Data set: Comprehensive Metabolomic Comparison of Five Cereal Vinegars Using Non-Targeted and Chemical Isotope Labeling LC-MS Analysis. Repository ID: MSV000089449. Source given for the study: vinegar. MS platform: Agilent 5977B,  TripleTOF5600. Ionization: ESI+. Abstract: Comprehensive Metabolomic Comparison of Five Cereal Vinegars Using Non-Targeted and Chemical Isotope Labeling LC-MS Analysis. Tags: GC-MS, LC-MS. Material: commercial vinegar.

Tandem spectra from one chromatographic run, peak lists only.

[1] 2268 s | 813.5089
```text
(531.272 81.0%)
(559.288 41.5%)
(810.879 100.0%)
```

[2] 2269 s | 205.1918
```text
(57.074 11.7%)
(87.046 29.0%)
(121.025 3.4%)
(149.023 100.0%)
```

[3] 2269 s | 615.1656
```text
(207.036 18.6%)
(224.054 21.3%)
(281.052 51.2%)
(282.049 61.3%)
(283.051 43.0%)
(284.049 46.7%)
(357.068 68.5%)
(358.066 100.0%)
(359.074 16.2%)
(403.977 22.8%)
```

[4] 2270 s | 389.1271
```text
(73.051 9.7%)
(250.961 24.0%)
(250.977 12.0%)
(251.959 12.0%)
(251.978 12.0%)
(267.000 20.7%)
(267.999 78.7%)
(355.080 19.1%)
(356.067 100.0%)
(356.105 19.1%)
```

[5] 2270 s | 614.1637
```text
(222.080 59.2%)
(281.039 74.0%)
(281.058 81.4%)
(282.060 81.5%)
(283.049 73.5%)
(355.064 49.9%)
(355.092 33.3%)
(356.063 66.6%)
(357.070 100.0%)
(358.073 50.1%)
```

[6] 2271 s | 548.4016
```text
(57.072 2.6%)
(71.087 1.7%)
(165.021 3.5%)
(166.018 2.3%)
(166.027 1.4%)
(193.012 61.7%)
(194.016 25.4%)
(305.139 89.7%)
(306.142 100.0%)
(323.157 1.6%)
```

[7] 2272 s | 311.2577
```text
(73.047 11.9%)
(83.049 76.0%)
(95.086 54.2%)
(182.126 18.8%)
(207.032 100.0%)
(223.102 83.1%)
```

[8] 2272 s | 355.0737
```text
(73.052 38.4%)
(91.055 31.4%)
(152.061 51.7%)
(165.066 100.0%)
(166.078 54.0%)
(229.028 27.2%)
(241.095 37.2%)
(243.062 84.0%)
(265.073 48.8%)
(266.991 68.5%)
```

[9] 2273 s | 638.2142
```text
(100.076 21.1%)
(269.252 8.7%)
(570.388 25.2%)
(593.568 51.4%)
(620.425 78.9%)
(638.206 100.0%)
```

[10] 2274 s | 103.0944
```text
(57.893 3.0%)
(58.068 100.0%)
(59.070 11.9%)
(72.082 14.3%)
(73.088 2.8%)
(74.098 31.5%)
(75.102 5.2%)
```

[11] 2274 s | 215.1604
```text
(103.060 15.9%)
(105.060 16.1%)
(115.047 33.6%)
(128.055 17.7%)
(160.114 30.2%)
(168.087 28.7%)
(169.075 20.4%)
(170.101 46.5%)
(171.096 20.5%)
(187.120 100.0%)
```

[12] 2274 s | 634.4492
```text
(291.233 97.0%)
(309.293 100.0%)
```
